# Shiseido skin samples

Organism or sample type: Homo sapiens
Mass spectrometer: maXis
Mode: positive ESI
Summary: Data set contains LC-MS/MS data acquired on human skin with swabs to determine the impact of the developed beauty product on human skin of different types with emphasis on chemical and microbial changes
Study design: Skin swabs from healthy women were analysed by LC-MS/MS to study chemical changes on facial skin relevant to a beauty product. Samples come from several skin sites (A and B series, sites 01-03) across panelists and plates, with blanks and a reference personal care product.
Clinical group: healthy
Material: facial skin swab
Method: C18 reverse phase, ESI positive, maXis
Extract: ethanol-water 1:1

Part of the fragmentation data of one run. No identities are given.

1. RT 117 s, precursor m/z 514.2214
MZ: 102.059,166.059,171.048,235.093,236.112,363.163,386.994,505.203,505.229,514.217
norm. int.: 41.1,40.6,54.3,100.0,47.5,56.2,58.4,53.4,46.6,43.8

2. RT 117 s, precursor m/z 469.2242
MZ: 84.043,88.042,183.108,230.182,292.009,314.807,368.871,415.194,448.871,469.224
norm. int.: 6.2,8.9,6.4,7.2,6.7,10.5,7.1,7.7,6.2,100.0

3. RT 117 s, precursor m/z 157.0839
MZ: 102.092,116.006,120.977,138.993,157.080
norm. int.: 27.7,26.8,26.4,21.9,100.0

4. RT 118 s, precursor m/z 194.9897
MZ: 131.974,176.979,179.093,188.976,194.993
norm. int.: 19.3,52.9,17.2,17.5,100.0

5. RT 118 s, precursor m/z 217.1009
MZ: 100.080,128.050,145.078,161.059,170.154,181.054,183.104,188.109,199.997,201.091
norm. int.: 73.7,82.8,100.0,38.4,62.6,96.0,47.5,54.5,52.5,78.8

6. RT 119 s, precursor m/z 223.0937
MZ: 116.052,139.031,151.051,159.971,172.113,223.095
norm. int.: 9.3,8.0,5.1,7.1,9.8,100.0

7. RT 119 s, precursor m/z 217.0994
MZ: 131.005,137.095,151.037,156.968,166.017,174.976,183.098,194.079,201.205,217.100
norm. int.: 18.3,21.0,17.7,19.0,15.9,25.1,61.1,21.6,17.0,100.0

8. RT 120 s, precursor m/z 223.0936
MZ: 97.989,150.024,178.998,183.028,188.970,197.014,197.131,223.092
norm. int.: 12.5,12.7,12.9,12.9,9.1,8.2,9.3,100.0

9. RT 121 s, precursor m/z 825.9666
MZ: 289.079,343.328,366.092,469.897,561.944,565.963,581.930,693.947,695.951,825.964
norm. int.: 8.4,8.5,10.0,10.0,9.9,8.3,12.1,15.7,8.6,100.0

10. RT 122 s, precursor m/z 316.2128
MZ: 134.082,148.098,159.062,229.006,258.154,267.112,299.098,299.185,301.834,316.217
norm. int.: 28.7,28.2,29.6,31.5,30.2,33.2,26.5,26.2,28.2,100.0

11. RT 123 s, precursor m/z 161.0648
MZ: 84.958,113.969,117.037,126.044,138.047,139.052,143.996,148.057,161.067
norm. int.: 17.8,5.2,8.9,8.1,7.0,52.1,14.5,16.0,100.0

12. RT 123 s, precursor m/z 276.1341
MZ: 101.060,136.073,147.111,188.067,197.014,202.091,232.139,257.248,257.962,276.131
norm. int.: 31.9,43.7,36.2,100.0,31.5,31.5,38.0,52.3,57.7,97.9

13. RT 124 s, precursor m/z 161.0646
MZ: 84.959,113.034,125.989,126.044,131.977,133.099,139.052,140.056,148.056,161.065
norm. int.: 7.2,4.4,6.6,21.9,4.1,8.1,37.7,4.4,4.4,100.0

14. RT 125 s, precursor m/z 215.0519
MZ: 139.035,150.006,151.039,165.018,169.034,179.026,181.046,187.115,198.085,204.064
norm. int.: 58.0,50.5,33.9,100.0,38.4,32.1,37.5,36.6,30.8,57.2

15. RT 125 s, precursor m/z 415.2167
MZ: 149.081,171.064,173.083,212.114,215.092,230.904,259.116,260.124,332.869,383.195
norm. int.: 28.4,72.0,21.5,26.9,100.0,25.1,48.2,42.2,21.2,67.8

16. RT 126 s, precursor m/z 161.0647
MZ: 84.961,119.002,126.042,139.051,143.073,143.996,145.025,147.048,149.989,161.065
norm. int.: 5.8,4.0,9.9,21.8,2.5,12.1,3.1,2.8,2.9,100.0

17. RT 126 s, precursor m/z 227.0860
MZ: 139.050,152.989,163.028,166.958,167.047,181.046,191.142,192.040,207.990,227.086
norm. int.: 18.0,21.7,16.5,17.4,23.2,22.7,18.2,20.8,25.3,100.0

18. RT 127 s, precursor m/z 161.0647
MZ: 100.991,117.038,125.985,126.045,127.042,139.051,143.999,145.016,148.056,161.065
norm. int.: 2.4,4.5,2.5,7.7,1.7,12.3,2.5,2.2,6.5,100.0

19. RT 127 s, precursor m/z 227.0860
MZ: 106.033,145.020,161.061,167.034,167.106,189.044,196.162,211.070,217.037,227.086
norm. int.: 34.2,28.7,35.3,34.6,26.5,34.9,38.2,65.4,26.5,100.0

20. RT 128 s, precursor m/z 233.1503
MZ: 85.042,97.033,98.024,109.067,113.031,121.086,154.120,172.133,198.927,233.149
norm. int.: 9.4,7.8,11.6,12.0,7.7,11.1,9.6,8.1,8.8,100.0

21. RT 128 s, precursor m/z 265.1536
MZ: 104.053,126.135,146.083,155.063,161.062,166.086,184.043,240.067,247.052,265.156
norm. int.: 11.5,10.7,37.1,18.8,13.6,49.2,12.1,16.2,7.6,100.0

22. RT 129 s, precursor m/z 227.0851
MZ: 136.020,147.081,152.076,156.974,161.010,170.996,180.026,205.043,211.073,225.063
norm. int.: 40.4,21.4,22.3,29.5,30.4,31.3,20.2,25.6,100.0,34.9

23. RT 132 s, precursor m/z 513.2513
MZ: 163.009,170.084,229.930,237.029,349.200,386.186,411.076,423.010,511.242,513.250
norm. int.: 4.9,5.1,5.1,6.1,4.6,4.9,5.0,5.7,17.0,100.0

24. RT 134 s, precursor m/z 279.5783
MZ: 143.021,155.033,167.068,170.054,182.059,185.082,204.121,259.064,268.070,277.072
norm. int.: 27.6,31.8,27.6,26.5,29.4,37.1,26.5,35.8,100.0,37.4

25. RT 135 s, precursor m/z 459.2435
MZ: 125.061,153.056,171.067,195.122,215.093,229.106,259.118,303.144,304.149,427.217
norm. int.: 12.0,34.7,21.5,16.8,33.2,16.6,100.0,57.6,12.6,28.7

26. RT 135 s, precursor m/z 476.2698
MZ: 133.086,185.082,195.126,215.091,229.106,239.147,259.118,281.100,303.146,427.218
norm. int.: 17.0,19.3,13.6,32.3,16.0,14.2,45.7,14.3,44.2,100.0

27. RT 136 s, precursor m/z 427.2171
MZ: 109.025,117.098,185.084,208.982,215.093,259.120,265.177,303.145,395.815,427.218
norm. int.: 71.1,53.0,61.1,47.4,52.6,100.0,53.3,93.7,46.3,53.3

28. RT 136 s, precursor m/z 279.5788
MZ: 137.024,167.070,179.079,185.078,186.970,197.075,259.063,268.068,277.076,278.077
norm. int.: 26.4,46.1,26.0,43.0,24.1,23.1,100.0,27.6,55.0,25.8

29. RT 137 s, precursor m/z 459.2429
MZ: 151.098,153.057,171.065,195.122,215.090,259.117,303.145,321.152,347.173,427.221
norm. int.: 17.9,28.6,21.5,25.3,55.2,100.0,70.7,16.4,23.6,28.9

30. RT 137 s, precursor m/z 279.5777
MZ: 154.065,176.034,185.078,195.108,223.052,251.916,259.063,259.179,268.072,277.073
norm. int.: 10.9,10.7,26.7,12.7,27.9,13.2,38.6,10.7,100.0,36.2

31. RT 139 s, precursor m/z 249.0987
MZ: 112.029,159.047,165.130,167.057,185.021,187.139,191.028,233.086,237.125,249.100
norm. int.: 8.2,7.8,7.7,11.6,6.9,6.9,9.1,32.2,7.2,100.0

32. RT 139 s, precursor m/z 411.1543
MZ: 183.075,189.041,233.066,249.103,251.083,260.092,277.095,321.122,365.149,366.152
norm. int.: 8.8,5.9,8.1,4.7,3.9,3.2,15.6,10.0,100.0,16.7

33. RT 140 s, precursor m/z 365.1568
MZ: 133.027,157.129,252.108,290.199,312.197,319.088,337.094,363.163,363.278,365.156
norm. int.: 2.5,2.6,2.7,2.6,2.6,2.5,2.8,15.9,3.3,100.0

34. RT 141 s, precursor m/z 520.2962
MZ: 133.087,195.121,215.093,239.149,259.116,273.130,303.147,347.171,471.245,472.249
norm. int.: 25.3,17.4,30.4,23.0,35.4,17.3,38.4,23.5,100.0,25.4

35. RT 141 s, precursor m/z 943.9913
MZ: 245.184,253.033,357.007,363.174,378.096,447.990,507.999,546.947,712.192,943.991
norm. int.: 5.6,6.7,6.2,6.9,6.6,7.4,6.9,5.7,5.7,100.0

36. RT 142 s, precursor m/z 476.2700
MZ: 153.058,171.068,215.091,249.098,259.119,260.133,303.141,347.186,427.216,474.261
norm. int.: 31.4,31.2,50.7,43.2,100.0,54.8,66.5,22.3,61.4,42.4

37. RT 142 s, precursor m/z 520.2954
MZ: 133.087,153.052,195.123,215.092,259.117,273.133,303.144,347.172,471.245,472.246
norm. int.: 15.8,16.0,14.6,18.2,45.3,15.1,49.4,33.1,100.0,21.6

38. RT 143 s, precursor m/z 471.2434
MZ: 127.035,133.089,153.052,195.123,215.093,259.116,259.187,303.148,347.173,471.246
norm. int.: 29.9,38.2,100.0,70.3,52.3,89.3,29.1,53.8,75.3,64.3

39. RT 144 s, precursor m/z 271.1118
MZ: 168.055,188.071,189.041,202.074,207.053,233.086,249.102,252.963,255.099,271.112
norm. int.: 2.5,2.7,4.3,2.4,5.5,3.8,2.5,3.1,3.1,100.0

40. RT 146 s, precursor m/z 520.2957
MZ: 153.053,195.122,215.091,239.150,259.116,303.143,347.171,435.227,471.247,472.239
norm. int.: 20.3,32.9,18.0,17.3,54.0,60.1,43.6,12.8,100.0,24.1

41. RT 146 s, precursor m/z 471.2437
MZ: 132.064,153.054,215.089,259.118,260.146,294.099,303.161,323.112,353.062,469.164
norm. int.: 38.3,34.7,51.8,100.0,36.3,33.4,35.1,40.2,34.4,82.6

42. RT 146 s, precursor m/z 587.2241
MZ: 137.079,186.094,249.108,251.078,417.148,456.250,524.001,533.217,540.584,541.233
norm. int.: 38.2,29.5,27.5,42.4,27.5,29.5,26.9,35.8,27.2,100.0

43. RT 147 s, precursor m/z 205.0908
MZ: 135.048,145.015,152.065,160.057,161.012,161.064,163.028,183.078,189.043,205.091
norm. int.: 1.0,1.7,1.0,1.1,1.0,9.3,2.0,24.1,3.3,100.0

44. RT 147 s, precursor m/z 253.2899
MZ: 99.121,144.981,175.108,198.094,198.931,209.001,219.097,234.950,235.951,236.107
norm. int.: 14.3,16.3,10.5,14.6,41.5,11.1,12.4,100.0,21.5,12.4

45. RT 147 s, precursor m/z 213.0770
MZ: 134.029,152.046,161.989,164.006,178.998,188.973,205.018,213.078
norm. int.: 28.4,16.3,16.7,12.8,28.4,20.5,14.3,100.0

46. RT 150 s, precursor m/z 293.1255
MZ: 132.043,139.051,145.049,166.060,207.056,233.067,251.083,271.115,277.112,293.125
norm. int.: 1.7,2.0,1.7,2.0,4.7,3.3,1.7,5.8,11.3,100.0

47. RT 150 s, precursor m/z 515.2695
MZ: 133.087,153.054,215.093,259.118,260.124,293.132,294.124,303.144,347.172,391.198
norm. int.: 29.6,67.6,31.2,64.9,47.1,61.6,24.7,49.8,100.0,52.6

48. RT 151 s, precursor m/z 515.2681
MZ: 125.057,153.053,195.124,215.092,259.121,277.112,293.125,303.144,347.168,391.201
norm. int.: 25.4,53.3,19.3,19.9,49.8,33.7,100.0,53.4,75.4,27.3

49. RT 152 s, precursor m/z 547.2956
MZ: 153.054,195.123,215.093,241.107,259.118,303.143,347.171,348.175,391.197,515.271
norm. int.: 25.8,17.2,19.4,23.2,44.0,39.1,100.0,19.3,44.8,28.9

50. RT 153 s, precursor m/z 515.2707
MZ: 195.121,215.092,239.149,259.116,285.136,293.124,303.145,347.168,512.437,515.268
norm. int.: 74.8,64.0,62.6,85.8,68.5,100.0,77.1,74.1,54.0,46.0

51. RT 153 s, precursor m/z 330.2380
MZ: 107.049,127.039,149.094,171.149,173.057,185.093,191.114,203.070,233.087,294.923
norm. int.: 100.0,69.4,58.0,85.7,83.7,74.7,56.9,59.7,84.0,57.6

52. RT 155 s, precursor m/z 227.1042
MZ: 161.064,174.069,183.079,189.041,196.089,205.091,207.051,209.142,215.059,227.104
norm. int.: 12.9,2.5,11.5,5.4,1.9,33.6,7.4,1.8,3.1,100.0

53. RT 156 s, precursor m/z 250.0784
MZ: 97.026,133.050,176.033,181.117,189.061,193.063,201.011,230.950,233.042,250.080
norm. int.: 18.3,22.1,25.4,18.0,19.4,44.3,19.1,26.5,17.5,100.0

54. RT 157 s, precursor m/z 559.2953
MZ: 153.053,185.082,241.108,259.119,285.131,303.146,347.171,391.199,435.222,559.300
norm. int.: 62.2,31.3,36.5,62.0,55.0,81.3,100.0,98.6,38.4,41.8

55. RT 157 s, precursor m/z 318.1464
MZ: 86.094,125.020,138.043,153.056,183.079,193.063,237.053,272.181,316.140,318.146
norm. int.: 24.4,13.0,10.9,18.4,10.4,12.4,14.3,11.1,35.3,100.0

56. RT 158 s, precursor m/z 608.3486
MZ: 241.109,259.117,303.144,347.171,391.198,392.199,435.225,559.296,560.298,608.350
norm. int.: 23.7,24.8,23.5,58.8,100.0,18.1,56.9,94.0,21.1,47.5

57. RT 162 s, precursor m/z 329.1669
MZ: 89.062,129.052,153.054,173.080,215.141,217.106,259.113,261.134,320.105,329.163
norm. int.: 66.3,85.7,56.3,100.0,43.1,69.0,56.3,89.7,70.4,47.7

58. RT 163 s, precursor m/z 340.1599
MZ: 173.057,187.076,249.108,305.150,320.101,321.096,329.108,337.651,338.154,340.160
norm. int.: 7.2,14.1,12.7,7.0,26.2,6.5,12.9,6.5,36.8,100.0

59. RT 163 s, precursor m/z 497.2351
MZ: 158.103,165.055,173.078,237.064,301.075,362.113,404.995,478.110,495.241,497.236
norm. int.: 8.6,7.7,8.1,8.1,8.6,9.6,12.6,10.4,32.6,100.0

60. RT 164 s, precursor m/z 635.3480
MZ: 153.055,195.122,241.107,259.118,285.133,303.143,347.171,391.196,435.222,603.324
norm. int.: 49.9,25.8,49.8,56.0,33.6,85.0,66.3,100.0,98.9,56.1

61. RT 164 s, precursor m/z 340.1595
MZ: 153.057,219.080,239.147,249.113,283.172,320.093,329.104,337.653,338.156,340.162
norm. int.: 9.6,11.6,13.5,14.4,10.3,11.1,10.4,9.0,26.0,100.0

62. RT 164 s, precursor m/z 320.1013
MZ: 87.045,99.044,133.086,151.097,151.127,153.050,167.070,239.083,249.112,318.182
norm. int.: 37.7,28.1,51.5,70.4,26.4,49.8,51.3,27.2,67.7,100.0

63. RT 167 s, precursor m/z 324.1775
MZ: 151.101,153.059,166.084,176.050,181.047,228.063,241.113,244.135,283.181,290.096
norm. int.: 35.3,32.8,35.3,38.2,100.0,37.5,67.2,34.4,38.5,33.1

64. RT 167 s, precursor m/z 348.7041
MZ: 109.028,129.051,133.087,151.093,153.055,185.127,195.117,261.128,303.143,347.162
norm. int.: 85.2,56.2,62.1,95.4,87.1,59.6,80.6,95.7,76.9,100.0

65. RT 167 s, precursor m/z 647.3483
MZ: 109.031,153.054,155.074,241.108,303.142,347.164,391.198,435.223,479.244,611.945
norm. int.: 41.3,38.5,29.5,39.8,37.2,51.2,46.8,100.0,45.7,31.0

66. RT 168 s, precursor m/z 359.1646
MZ: 160.057,173.079,189.042,207.054,217.104,233.069,251.079,261.129,268.108,359.164
norm. int.: 3.2,4.8,4.1,3.7,7.7,3.8,4.6,3.8,3.1,100.0

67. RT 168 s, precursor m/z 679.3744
MZ: 153.055,241.107,259.118,285.132,303.143,347.169,391.195,435.221,479.248,647.347
norm. int.: 20.4,28.2,39.6,33.4,39.4,49.7,74.2,100.0,75.2,30.0

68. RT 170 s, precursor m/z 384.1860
MZ: 89.059,173.081,217.107,219.082,261.131,349.182,381.680,382.181,382.681,384.186
norm. int.: 2.9,4.7,3.2,3.4,7.1,3.4,17.2,17.9,2.9,100.0

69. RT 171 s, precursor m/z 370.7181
MZ: 133.088,151.096,153.056,173.082,177.114,195.120,217.109,239.149,261.130,305.164
norm. int.: 94.8,77.7,77.1,82.5,40.5,40.8,61.2,100.0,86.3,57.2

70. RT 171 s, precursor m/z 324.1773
MZ: 133.086,147.077,153.053,154.060,210.061,249.114,272.171,275.038,278.099,305.101
norm. int.: 48.4,30.9,34.4,35.6,41.1,49.9,31.2,32.6,38.8,100.0

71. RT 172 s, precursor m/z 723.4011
MZ: 241.106,259.119,285.134,303.147,347.169,391.198,435.223,479.248,523.279,691.376
norm. int.: 32.2,58.0,40.9,31.3,37.7,65.7,84.2,100.0,63.2,42.5

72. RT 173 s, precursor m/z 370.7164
MZ: 109.027,124.098,133.088,173.077,195.125,217.105,241.105,283.171,305.153,347.170
norm. int.: 67.1,68.6,100.0,60.0,55.9,66.6,75.8,55.6,84.7,58.4

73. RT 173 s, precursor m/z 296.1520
MZ: 130.089,158.090,181.048,182.058,217.073,237.033,249.134,277.056,294.142,296.153
norm. int.: 7.8,7.0,17.8,6.8,7.5,7.8,7.4,6.8,21.0,100.0

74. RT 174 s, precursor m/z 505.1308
MZ: 147.047,162.029,189.092,249.107,363.074,400.654,451.763,463.099,495.490,505.136
norm. int.: 9.4,10.4,9.9,12.0,9.7,10.7,11.3,10.7,10.7,100.0

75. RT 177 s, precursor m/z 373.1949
MZ: 86.096,132.102,133.086,136.077,173.076,265.147,269.818,272.152,274.124,332.179
norm. int.: 30.9,28.7,100.0,27.9,50.5,28.4,34.5,27.6,33.2,32.1

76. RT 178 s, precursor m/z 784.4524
MZ: 285.132,347.171,391.198,435.221,436.225,479.245,480.256,523.272,735.400,784.453
norm. int.: 14.6,17.8,29.1,48.0,10.3,29.0,12.8,14.3,23.9,100.0

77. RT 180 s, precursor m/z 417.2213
MZ: 89.060,133.086,151.095,153.056,217.104,261.131,305.157,349.177,391.194,393.207
norm. int.: 35.9,27.3,30.7,45.0,51.7,100.0,69.9,27.9,33.1,29.5

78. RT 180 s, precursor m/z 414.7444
MZ: 133.087,153.055,195.123,239.151,261.133,283.174,305.158,327.201,349.183,391.194
norm. int.: 92.7,57.4,100.0,49.7,88.5,52.0,75.7,44.2,91.1,48.5

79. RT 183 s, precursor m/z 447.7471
MZ: 133.084,153.055,217.103,239.149,261.132,277.098,283.177,305.159,349.186,435.220
norm. int.: 45.9,73.5,51.4,63.1,100.0,41.2,53.4,99.4,60.9,46.6

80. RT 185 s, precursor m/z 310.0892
MZ: 157.073,170.070,171.080,181.054,183.102,275.057,285.101,291.101,291.188,292.114
norm. int.: 29.9,24.9,27.8,23.4,33.1,23.0,28.2,100.0,23.0,47.9

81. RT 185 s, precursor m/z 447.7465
MZ: 89.059,133.085,173.081,195.121,217.105,239.148,261.132,305.158,349.182,423.223
norm. int.: 61.2,86.4,78.7,48.8,90.6,51.7,100.0,65.7,61.8,46.9

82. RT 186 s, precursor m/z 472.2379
MZ: 173.079,177.109,261.132,305.158,306.161,349.185,469.231,469.727,470.226,472.241
norm. int.: 12.4,12.7,16.9,28.0,13.8,13.8,20.1,18.9,15.0,100.0

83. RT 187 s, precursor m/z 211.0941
MZ: 119.082,137.059,137.094,151.145,172.967,174.987,193.003,193.160,203.937,211.094
norm. int.: 6.3,4.2,6.3,6.2,6.9,4.5,12.3,4.5,6.4,100.0

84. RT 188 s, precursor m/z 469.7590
MZ: 153.052,173.079,195.124,217.106,239.149,261.136,305.154,349.184,393.214,435.221
norm. int.: 38.8,52.4,42.9,72.4,64.8,69.2,89.2,100.0,45.3,35.4

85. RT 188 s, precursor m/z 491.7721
MZ: 89.059,133.086,153.053,217.104,261.131,283.180,305.157,349.182,393.214,437.236
norm. int.: 43.2,41.2,45.7,89.0,75.4,41.1,69.2,100.0,58.1,40.7

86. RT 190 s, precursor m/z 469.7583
MZ: 133.083,195.123,217.103,239.152,261.130,305.153,347.167,349.185,371.239,393.210
norm. int.: 63.9,45.9,96.7,58.4,58.4,100.0,58.0,98.3,45.2,74.4

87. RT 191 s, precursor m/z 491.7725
MZ: 109.028,133.086,173.079,217.107,261.131,283.171,305.157,349.186,393.214,479.246
norm. int.: 41.5,59.2,47.1,38.3,64.7,24.9,79.6,100.0,41.5,34.9

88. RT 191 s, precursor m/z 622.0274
MZ: 227.929,290.937,393.971,426.990,475.993,539.995,558.014,583.936,590.036,622.031
norm. int.: 4.4,4.8,4.4,4.3,6.0,6.5,4.6,4.6,4.5,100.0

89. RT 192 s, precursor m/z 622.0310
MZ: 167.096,354.998,403.100,413.974,431.134,487.937,562.972,605.371,619.305,622.027
norm. int.: 7.6,4.2,4.5,4.8,4.7,4.2,4.4,8.2,8.3,100.0

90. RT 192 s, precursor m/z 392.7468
MZ: 89.057,90.063,133.087,177.114,221.139,222.145,227.177,239.149,333.169,391.229
norm. int.: 45.6,22.5,100.0,38.5,29.4,24.1,23.9,31.2,29.4,22.1

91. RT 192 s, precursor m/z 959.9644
MZ: 310.121,404.096,409.172,497.666,597.320,689.669,754.001,792.356,957.994,959.969
norm. int.: 20.7,21.5,17.8,18.4,17.8,23.1,17.4,19.0,27.9,100.0

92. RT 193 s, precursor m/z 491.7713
MZ: 133.068,195.099,197.075,217.101,239.152,284.084,349.184,391.200,426.651,462.076
norm. int.: 36.4,30.9,34.0,49.4,100.0,38.0,78.1,46.9,34.9,31.8

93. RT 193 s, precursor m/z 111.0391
MZ: 79.020,84.055,87.005,88.020,90.013,97.029,99.013
norm. int.: 65.9,73.6,71.9,58.1,61.1,100.0,49.7

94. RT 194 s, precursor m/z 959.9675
MZ: 131.055,229.071,255.068,339.119,358.066,470.116,611.340,660.968,957.987,959.978
norm. int.: 35.1,32.6,36.9,31.9,32.3,31.6,35.4,51.1,100.0,100.0

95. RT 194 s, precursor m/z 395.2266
MZ: 89.060,133.063,179.114,208.110,248.990,258.091,279.171,299.678,375.154,393.218
norm. int.: 88.9,71.1,79.3,100.0,92.6,68.9,72.6,81.5,77.1,97.8

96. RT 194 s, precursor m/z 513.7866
MZ: 217.112,218.995,261.131,305.153,349.187,380.946,393.204,394.210,498.993,499.261
norm. int.: 21.2,19.9,40.4,100.0,33.3,19.7,43.8,29.2,21.9,32.6

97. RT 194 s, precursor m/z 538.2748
MZ: 86.093,271.194,321.120,341.139,361.206,393.202,460.727,526.891,535.266,538.271
norm. int.: 17.2,17.6,19.2,18.2,16.8,22.5,19.3,18.6,25.6,100.0

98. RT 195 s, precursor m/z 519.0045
MZ: 133.085,177.116,256.022,263.163,395.488,498.494,499.362,516.261,516.770,517.271
norm. int.: 29.2,47.1,29.2,36.2,29.8,45.1,32.0,100.0,40.9,34.3

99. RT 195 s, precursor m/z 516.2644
MZ: 195.126,233.086,251.981,282.078,303.125,305.165,498.488,498.598,507.500,516.258
norm. int.: 42.8,32.9,44.7,41.5,43.8,63.6,36.4,32.9,57.5,100.0

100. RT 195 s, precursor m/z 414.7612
MZ: 89.060,99.049,133.086,171.117,177.113,188.104,233.080,246.918,283.173,363.922
norm. int.: 80.1,9.7,100.0,17.2,20.1,9.9,58.1,12.7,29.2,9.6

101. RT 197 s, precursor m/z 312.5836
MZ: 85.099,160.988,179.000,181.049,182.054,239.003,253.974,285.063,295.048,301.077
norm. int.: 12.0,14.9,20.3,100.0,13.0,8.1,8.3,27.7,28.8,61.1

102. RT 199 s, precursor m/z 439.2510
MZ: 89.064,107.071,133.088,177.113,221.112,249.110,305.152,356.181,437.217,437.245
norm. int.: 57.9,44.0,92.7,100.0,28.2,57.2,28.0,38.3,24.6,35.8

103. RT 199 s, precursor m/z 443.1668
MZ: 129.104,177.127,233.076,261.119,335.900,384.913,410.000,413.471,428.281,440.695
norm. int.: 73.6,72.9,71.0,72.2,92.9,74.9,100.0,86.4,75.5,93.6

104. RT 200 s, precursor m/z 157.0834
MZ: 86.094,102.973,112.082,115.969,134.055,157.083
norm. int.: 4.2,5.2,4.0,7.4,6.8,100.0

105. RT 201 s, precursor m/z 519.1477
MZ: 133.087,244.136,269.135,349.154,380.661,467.234,498.494,507.496,516.993,517.293
norm. int.: 34.0,19.5,18.1,18.8,23.3,17.5,27.0,100.0,18.2,32.3

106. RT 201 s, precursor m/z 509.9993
MZ: 230.142,299.172,433.930,451.497,461.252,498.482,498.990,507.260,507.503,507.996
norm. int.: 38.1,57.4,47.4,50.9,40.9,69.8,48.8,59.5,100.0,75.9

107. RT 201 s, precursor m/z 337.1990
MZ: 99.048,131.086,184.112,275.160,283.354,289.179,308.910,335.138,335.189,337.197
norm. int.: 24.6,25.6,21.2,19.3,19.0,18.3,29.0,24.9,100.0,65.9

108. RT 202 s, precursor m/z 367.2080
MZ: 160.117,184.072,224.004,241.942,251.127,293.137,299.116,309.162,365.189,367.206
norm. int.: 6.8,5.2,6.3,6.5,42.2,7.7,6.1,17.3,20.1,100.0

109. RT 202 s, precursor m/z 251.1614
MZ: 97.105,182.045,198.930,208.145,216.941,221.110,234.948,238.020,241.054,251.164
norm. int.: 8.4,9.0,11.6,7.4,7.1,9.6,41.0,7.8,7.7,100.0

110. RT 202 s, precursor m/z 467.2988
MZ: 87.043,177.110,199.120,265.155,283.169,407.234,446.852,458.800,465.285,465.786
norm. int.: 45.1,100.0,47.9,45.9,54.1,63.8,74.3,52.9,48.6,45.1

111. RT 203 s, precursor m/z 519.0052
MZ: 165.887,269.925,351.155,447.317,453.945,454.932,498.491,507.487,508.001,516.496
norm. int.: 31.1,45.4,35.5,31.1,54.9,34.0,31.9,100.0,38.5,34.0

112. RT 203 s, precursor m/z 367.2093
MZ: 166.925,215.064,233.111,251.123,252.137,278.106,293.134,309.173,365.199,367.209
norm. int.: 3.9,4.0,4.6,11.7,6.6,3.8,4.8,14.8,9.1,100.0

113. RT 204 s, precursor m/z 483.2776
MZ: 89.061,107.071,133.086,166.089,177.112,178.113,221.137,276.154,309.188,479.253
norm. int.: 63.7,10.4,100.0,20.6,72.3,13.3,20.7,10.0,11.0,10.5

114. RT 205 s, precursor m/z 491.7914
MZ: 89.062,107.072,133.087,177.114,188.104,371.227,418.864,483.277,483.778,484.282
norm. int.: 37.6,17.6,100.0,73.0,20.9,14.3,14.8,71.3,36.7,19.0

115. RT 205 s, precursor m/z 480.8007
MZ: 89.057,133.086,166.092,177.114,221.139,232.128,327.203,397.247,419.198,451.208
norm. int.: 39.0,100.0,46.2,58.2,82.4,72.0,51.6,48.7,40.6,44.0

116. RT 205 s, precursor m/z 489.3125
MZ: 133.084,177.143,195.126,202.105,215.026,249.113,265.177,333.064,483.274,487.195
norm. int.: 46.2,47.5,42.8,51.3,49.2,44.5,52.9,100.0,73.9,42.4

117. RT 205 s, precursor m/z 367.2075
MZ: 101.058,151.084,212.963,251.123,293.135,345.100,352.256,365.134,365.200,367.213
norm. int.: 17.5,11.6,15.0,21.5,13.9,10.2,11.4,10.6,29.4,100.0

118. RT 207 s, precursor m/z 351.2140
MZ: 97.008,191.043,222.107,231.055,233.063,235.096,267.092,277.097,349.195,351.216
norm. int.: 9.2,8.0,9.0,9.8,9.3,12.2,8.1,15.1,24.7,100.0
